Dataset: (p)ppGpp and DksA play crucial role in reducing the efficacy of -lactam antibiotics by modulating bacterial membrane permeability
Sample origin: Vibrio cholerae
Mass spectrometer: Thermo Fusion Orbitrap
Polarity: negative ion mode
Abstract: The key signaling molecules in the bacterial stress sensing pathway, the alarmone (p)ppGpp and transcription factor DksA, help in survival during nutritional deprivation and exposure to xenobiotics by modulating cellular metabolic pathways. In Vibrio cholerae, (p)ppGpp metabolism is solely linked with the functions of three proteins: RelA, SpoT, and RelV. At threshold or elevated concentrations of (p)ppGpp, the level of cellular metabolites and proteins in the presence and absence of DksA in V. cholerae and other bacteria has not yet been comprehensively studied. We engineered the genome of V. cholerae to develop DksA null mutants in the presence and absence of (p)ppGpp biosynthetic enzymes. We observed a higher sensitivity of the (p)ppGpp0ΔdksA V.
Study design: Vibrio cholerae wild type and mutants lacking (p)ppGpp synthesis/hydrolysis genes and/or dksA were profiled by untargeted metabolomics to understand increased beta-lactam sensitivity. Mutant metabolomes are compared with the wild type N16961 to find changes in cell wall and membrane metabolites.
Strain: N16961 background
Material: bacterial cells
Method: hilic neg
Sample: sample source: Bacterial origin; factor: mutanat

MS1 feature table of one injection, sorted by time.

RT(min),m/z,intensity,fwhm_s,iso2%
0.08,123.9019,4.6e4,15,-
0.11,199.8050,6.5e3,19,-
0.11,261.8926,5.7e3,21,-
0.14,305.0822,2.0e4,7,-
0.14,222.8503,1.1e4,44,-
0.14,770.3043,6.9e3,18,-
0.17,213.0558,1.7e4,9,-
0.17,184.8864,8.2e3,41,-
0.20,220.8533,1.4e4,39,-
0.20,218.9598,9.1e3,41,-
0.20,166.8365,7.0e3,41,-
0.20,151.0399,6.5e3,19,-
0.20,492.5884,5.2e3,37,-
0.23,232.9755,4.8e4,37,-
0.26,158.8466,1.7e4,37,-
0.26,244.8898,4.8e3,16,-
0.29,161.8423,8.3e3,39,-
0.32,160.8436,1.3e4,34,-
0.32,394.8596,5.5e3,28,-
0.32,102.0639,5.3e3,27,-
0.32,498.6622,5.3e3,11,-
0.35,296.8825,5.8e3,14,-
0.38,186.8835,6.0e3,34,-
0.44,354.7522,5.0e3,25,-
0.44,452.7296,4.8e3,32,-
0.47,776.2934,5.1e3,14,-
0.47,131.0712,4.9e3,41,-
0.49,459.0427,5.3e3,30,-
0.49,652.5195,5.2e3,23,-
0.49,516.6329,5.1e3,25,-
0.49,304.8563,5.0e3,32,-
0.49,125.0355,5.0e3,34,-
0.52,458.7635,5.9e3,44,-
0.58,154.0369,5.4e3,19,-
0.58,524.5453,4.9e3,16,-
0.58,298.7521,4.8e3,30,-
0.61,420.7401,5.1e3,34,-
0.67,114.0195,5.5e3,28,-
0.67,334.7835,4.9e3,25,-
0.70,164.8365,3.6e4,9,-
0.70,97.0405,5.1e3,11,-
0.70,374.9855,4.8e3,32,-
0.73,108.0215,7.7e3,46,-
0.73,490.5912,6.4e3,32,-
0.76,164.8393,1.3e4,9,-
0.76,400.8440,5.4e3,39,-
0.79,117.9285,2.4e4,11,-
0.79,115.9205,1.6e4,14,-
0.79,213.8798,1.2e4,12,-
0.79,194.9059,1.1e4,11,-
0.79,114.9339,8.3e3,12,-
0.79,177.9030,6.0e3,16,-
0.79,598.4788,5.5e3,25,-
0.79,118.9267,5.5e3,9,-
0.79,526.6619,5.5e3,43,-
0.79,71.0136,5.2e3,21,-
0.79,143.9913,5.0e3,16,-
0.82,264.1403,2.6e4,7,-
0.82,281.1208,2.1e4,7,-
0.82,143.9155,1.4e4,14,-
0.82,298.1013,1.2e4,7,-
0.85,255.8222,6.0e4,5,-
0.85,257.8193,5.5e4,9,-
0.85,451.3254,1.9e4,5,-
0.85,100.9334,1.1e4,9,-
0.88,661.4394,6.0e4,7,-
0.88,349.1090,3.5e4,5,-
0.88,758.4985,2.8e4,7,-
0.88,471.2671,2.5e4,7,-
0.88,784.5134,2.4e4,5,-
0.88,395.2627,2.2e4,7,-
0.88,433.2151,1.4e4,7,-
0.88,408.0353,1.1e4,7,-
0.91,279.1639,5.5e4,7,-
0.91,469.2843,4.6e4,7,-
0.91,409.1457,4.5e4,7,-
0.91,367.2313,4.5e4,7,-
0.91,730.5030,4.4e4,7,-
0.91,689.4773,3.2e4,7,-
0.91,326.7505,2.2e4,9,-
0.91,756.5197,2.1e4,7,-
0.91,284.1743,1.7e4,9,-
0.91,687.4613,1.1e4,7,-
0.94,323.1690,6.0e4,7,-
0.94,335.1901,3.3e4,7,-
0.94,653.3020,1.1e4,7,-
0.97,743.4880,4.8e4,7,-
0.97,731.4867,4.6e4,7,-
0.97,733.5034,3.9e4,7,-
0.97,843.4797,1.6e4,7,-
1.00,705.4722,3.6e4,7,-
1.03,239.1288,6.0e4,9,-
1.03,152.9957,3.7e4,7,-
1.03,820.4163,3.7e4,5,-
1.03,663.4248,2.6e4,7,-
1.03,625.5049,2.4e4,14,-
1.05,845.6584,4.9e4,14,-
1.05,617.4190,4.8e4,9,-
1.05,417.2408,3.8e4,7,-
1.05,777.5958,3.0e4,14,-
1.05,617.2223,2.3e4,11,-
1.08,313.2387,5.4e4,12,-
1.08,329.0473,5.3e4,7,-
1.08,431.3375,5.0e4,7,-
1.08,327.1500,5.0e4,7,-
1.08,339.1401,4.9e4,11,-
1.08,387.2751,4.8e4,12,-
1.08,273.2074,4.7e4,7,-
1.08,378.0814,4.4e4,7,-
1.08,221.1548,4.1e4,9,-
1.08,473.3847,3.6e4,7,-
1.08,211.1340,3.2e4,11,-
1.08,315.2543,3.2e4,9,-
1.08,117.9285,2.8e4,7,-
1.12,529.2444,4.4e4,7,-
1.12,129.0192,3.4e4,5,-
1.12,351.2189,2.9e4,9,-
1.12,224.0280,2.9e4,12,-
1.15,152.0352,5.3e4,18,-
1.15,395.2442,4.8e4,5,-
1.17,167.0374,3.3e4,9,-
1.17,158.0610,2.9e4,11,-
1.17,126.0171,2.6e4,9,-
1.17,531.2601,2.2e4,7,-
1.17,169.0869,2.1e4,5,-
1.17,225.0253,1.7e4,12,-
1.20,135.0450,5.4e4,7,-
1.20,135.8946,4.4e4,7,-
1.20,491.1921,2.3e4,7,-
1.20,132.9000,2.3e4,7,-
1.20,118.9306,2.2e4,7,-
1.20,99.0450,1.6e4,20,-
1.20,150.0018,1.2e4,39,-
1.20,315.1452,1.2e4,9,-
1.20,177.0921,1.2e4,28,-
1.20,359.1714,1.1e4,7,-
1.20,373.1871,9.6e3,7,-
1.23,817.4994,3.9e4,5,-
1.23,317.1608,3.4e4,7,-
1.23,113.0606,3.2e4,9,-
1.23,481.1639,3.1e4,7,-
1.23,155.0713,2.8e4,9,-
1.23,285.2072,2.8e4,11,-
1.23,185.0819,2.3e4,9,-
1.23,199.1340,2.2e4,9,-
1.23,115.0035,2.0e4,9,-
1.23,241.1082,1.9e4,9,-
1.23,141.0919,1.4e4,12,-
1.23,136.0403,1.4e4,11,-
1.23,317.1971,1.3e4,7,-
1.23,241.1447,1.2e4,9,-
1.23,201.1132,1.2e4,7,-
1.23,329.1606,1.2e4,9,-
1.23,345.1556,1.0e4,7,-
1.23,257.1032,9.0e3,7,-
1.23,387.2025,8.9e3,9,-
1.26,129.0919,5.2e4,11,-
1.26,167.0461,4.7e4,5,-
1.26,257.1759,2.9e4,7,-
1.26,744.4826,2.7e4,9,-
1.26,185.1183,2.2e4,9,-
1.26,243.1239,1.3e4,11,-
1.26,227.1290,1.2e4,11,-
1.26,357.1921,8.7e3,9,-
1.26,273.1346,7.3e3,11,-
1.29,702.4720,5.6e4,9,-
1.29,145.0504,4.8e4,9,-
1.29,581.2407,4.5e4,7,-
1.29,730.5033,3.6e4,9,-
1.29,700.4925,2.6e4,9,-
1.29,165.0556,2.5e4,9,-
1.29,145.0869,2.1e4,5,-
1.29,159.1025,2.1e4,11,-
1.29,265.1576,1.9e4,7,-
1.29,674.4770,1.6e4,7,-
1.29,259.1552,1.5e4,11,-
1.29,419.7363,1.4e4,7,-
1.29,449.2493,1.3e4,7,-
1.29,173.1182,1.2e4,16,-
1.29,199.0976,1.1e4,11,-
1.29,728.4882,1.0e4,7,-
1.29,257.1396,1.0e4,7,-
1.29,127.0763,9.2e3,25,-
1.29,692.5029,7.9e3,7,-
1.32,324.2313,6.0e4,7,-
1.32,704.4880,5.8e4,9,-
1.32,435.2520,5.6e4,9,-
1.32,550.2556,5.2e4,9,-
1.32,548.2398,3.9e4,7,-
1.32,411.3231,3.6e4,5,-
1.32,634.4461,3.5e4,9,-
1.32,676.4565,3.2e4,9,-
1.32,131.0712,3.1e4,9,-
1.32,313.1196,3.0e4,5,-
1.32,407.2206,2.9e4,9,-
1.32,385.3075,2.8e4,5,-
1.32,429.3339,2.7e4,7,-
1.32,195.0411,2.7e4,5,-
1.32,678.4731,2.0e4,7,-
1.32,316.1668,1.7e4,5,-
1.32,436.2416,1.4e4,9,-
1.32,141.9967,8.8e3,18,-
1.32,171.0662,8.6e3,14,-
1.32,364.1879,7.1e3,7,-
1.35,576.2712,4.9e4,9,-
1.35,245.0603,4.6e4,9,-
1.35,786.4703,3.9e4,12,-
1.35,224.1657,3.1e4,7,-
1.35,199.0724,2.0e4,9,-
1.35,378.2167,2.0e4,7,-
1.35,772.4544,1.6e4,11,-
1.35,526.2109,1.5e4,7,-
1.35,161.0818,1.1e4,9,-
1.35,281.0370,1.1e4,7,-
1.35,524.1953,8.9e3,7,-
1.38,314.2088,5.7e4,9,-
1.38,398.2662,5.7e4,7,-
1.38,117.0555,5.4e4,11,-
1.38,384.2506,5.2e4,7,-
1.38,232.9755,4.0e4,16,-
1.38,762.4255,3.6e4,14,37
1.38,328.2243,3.4e4,11,-
1.38,201.0255,2.9e4,18,-
1.38,350.1855,2.7e4,7,-
1.38,75.0086,2.4e4,20,-
1.38,511.3502,2.3e4,7,-
1.38,497.3348,2.3e4,7,-
1.38,190.0543,2.2e4,7,-
1.38,157.0505,2.0e4,18,-
1.38,760.4097,2.0e4,14,-
1.38,172.0978,1.7e4,9,-
1.38,263.1403,1.6e4,9,-
1.38,788.4412,1.6e4,27,-
1.38,103.0035,1.6e4,14,-
1.38,344.2193,1.5e4,9,-
1.38,197.0568,1.2e4,23,-
1.38,158.0458,1.2e4,9,-
1.38,130.0872,1.0e4,41,-
1.38,114.0559,9.4e3,14,-
1.38,88.0038,8.5e3,27,-
1.38,218.9599,7.5e3,12,-
1.38,116.0796,6.0e3,28,-
1.38,338.2452,5.3e3,7,-
1.41,285.1822,4.5e4,12,-
1.41,271.1665,4.0e4,12,-
1.41,600.3902,3.3e4,9,-
1.41,342.0879,3.1e4,12,-
1.41,202.9874,2.5e4,14,-
1.41,500.6577,2.5e4,11,-
1.41,234.9759,2.2e4,20,-
1.41,145.0141,2.1e4,14,-
1.41,201.0405,1.9e4,18,-
1.41,179.0381,1.8e4,20,-
1.41,91.0035,1.7e4,19,-
1.41,119.0168,1.4e4,27,-
1.41,127.0399,1.3e4,23,-
1.41,499.6497,1.1e4,7,-
1.41,602.3870,1.0e4,9,-
1.41,236.9714,1.0e4,11,-
1.41,139.9754,1.0e4,9,-
1.41,130.0331,9.3e3,18,-
1.41,234.1582,7.5e3,21,-
1.41,275.1437,5.4e3,11,-
1.44,174.0230,5.6e4,16,-
1.44,134.0471,5.0e4,19,-
1.44,261.1377,4.9e4,11,-
1.44,296.0824,4.3e4,12,-
1.44,131.0348,1.9e4,16,-
1.44,263.1347,1.7e4,9,-
1.44,856.9788,1.3e4,7,-
1.44,401.2408,1.2e4,9,-
1.44,514.3250,1.1e4,12,-
1.44,143.0348,9.5e3,25,-
1.44,95.0249,8.1e3,18,-
1.44,777.5965,6.7e3,11,-
1.44,123.9019,5.9e3,18,-
1.44,382.8864,4.9e3,18,-
1.44,251.2018,4.9e3,12,-
1.47,162.0784,5.7e4,12,-
1.47,132.9463,4.9e4,19,-
1.47,340.1264,3.9e4,11,-
1.47,229.9889,3.9e4,7,-
1.47,143.9155,3.2e4,9,-
1.47,294.1210,2.4e4,12,-
1.47,99.9256,2.1e4,21,-
1.47,229.9525,2.1e4,7,-
1.47,116.9723,1.8e4,12,-
1.47,247.9558,1.7e4,7,-
1.47,250.1451,1.6e4,46,-
1.47,93.0344,1.6e4,12,-
1.47,112.9879,1.5e4,14,-
1.47,160.9412,1.4e4,7,-
1.47,71.0136,1.1e4,53,-
1.47,256.9457,1.1e4,7,-
1.47,116.0715,7.9e3,23,-
1.47,91.0300,6.9e3,21,-
1.47,314.8850,6.9e3,7,-
1.47,118.9693,6.6e3,18,-
1.50,118.9306,5.8e4,11,-
1.50,317.0992,4.9e4,11,-
1.50,303.0836,3.1e4,9,-
1.50,118.9181,2.8e4,21,-
1.50,112.9854,2.3e4,14,-
1.50,120.9276,2.1e4,9,-
1.50,102.9567,1.7e4,9,-
1.50,134.9433,1.7e4,18,-
1.50,106.0409,1.4e4,18,-
1.50,109.0406,1.3e4,34,-
1.50,290.8406,1.0e4,7,-
1.50,672.4698,8.4e3,18,-
1.50,280.8118,7.6e3,7,-
1.50,169.8771,7.3e3,9,-
1.50,96.0089,5.1e3,23,-
1.53,259.8164,5.0e4,11,-
1.53,96.9696,4.5e4,16,-
1.53,138.0559,3.2e4,12,-
1.53,117.9285,3.1e4,16,-
1.53,135.9208,2.2e4,11,-
1.53,320.0737,2.1e4,11,-
1.53,257.0780,1.7e4,11,-
1.53,119.9468,1.7e4,11,-
1.53,287.0887,8.4e3,9,-
1.53,213.8799,7.9e3,9,-
1.53,114.0195,6.7e3,21,-
1.53,248.1738,6.3e3,18,-
1.53,248.9735,5.3e3,16,-
1.56,316.7230,5.1e4,9,-
1.56,482.5595,4.9e4,9,-
1.56,408.6269,4.9e4,9,-
1.56,318.7202,3.9e4,9,-
1.56,480.5621,3.9e4,9,-
1.56,336.6915,3.9e4,11,-
1.56,484.5568,3.7e4,9,-
1.56,314.7259,3.4e4,7,-
1.56,241.0831,3.2e4,12,-
1.56,410.6241,3.0e4,9,-
1.56,556.4920,2.8e4,9,-
1.56,390.6555,2.7e4,7,-
1.56,558.4892,2.5e4,9,-
1.56,466.5853,2.4e4,7,-
1.56,201.8020,2.1e4,7,-
1.56,392.6527,2.0e4,7,-
1.56,240.7933,1.9e4,9,-
1.56,554.4948,1.8e4,9,-
1.56,540.5180,1.7e4,7,-
1.56,464.5882,1.6e4,7,-
1.56,468.5827,1.6e4,5,-
1.56,98.9667,1.6e4,16,-
1.56,301.1043,1.5e4,12,-
1.56,244.7874,1.5e4,7,-
1.56,114.9339,1.4e4,16,-
1.56,478.5651,1.4e4,7,-
1.56,706.3544,1.4e4,9,-
1.56,630.4250,1.3e4,9,-
1.56,542.5154,1.3e4,7,-
1.56,154.8686,1.2e4,12,-
1.56,616.4483,1.1e4,9,-
1.56,261.1281,1.0e4,21,-
1.56,156.8658,9.2e3,7,-
1.56,157.8625,9.0e3,9,-
1.56,300.7491,8.6e3,9,-
1.56,614.4507,8.6e3,7,-
1.56,85.0293,8.4e3,32,-
1.56,846.6621,8.2e3,14,-
1.56,326.1880,7.3e3,23,-
1.56,391.0212,6.5e3,25,-
1.56,136.8630,5.6e3,12,-
1.59,132.9001,5.9e4,11,-
1.59,115.9205,5.4e4,18,-
1.59,166.8349,4.7e4,9,-
1.59,406.6296,4.5e4,9,-
1.59,137.8917,4.2e4,14,-
1.59,222.9681,4.0e4,11,-
1.59,99.0086,3.7e4,44,-
1.59,170.9968,3.5e4,11,-
1.59,231.0446,3.3e4,11,-
1.59,164.8379,2.9e4,9,-
1.59,242.7903,2.8e4,9,-
1.59,166.9837,2.6e4,12,-
1.59,186.8284,2.5e4,11,-
1.59,166.8365,2.3e4,12,-
1.59,404.6324,2.2e4,9,-
1.59,96.9219,2.1e4,12,-
1.59,300.1931,2.1e4,16,-
1.59,671.4662,2.1e4,21,-
1.59,87.0450,1.9e4,30,-
1.59,262.7589,1.9e4,11,-
1.59,267.0215,1.8e4,7,-
1.59,144.9233,1.8e4,7,-
1.59,168.8319,1.7e4,7,-
1.59,158.8466,1.6e4,18,-
1.59,681.4271,1.6e4,9,-
1.59,202.9605,1.6e4,12,-
1.59,166.8605,1.4e4,9,-
1.59,185.0567,1.4e4,19,-
1.59,192.0336,1.4e4,16,-
1.59,168.8575,1.4e4,12,-
1.59,486.5541,1.3e4,9,-
1.59,412.6216,1.3e4,7,-
1.59,721.4939,1.3e4,32,-
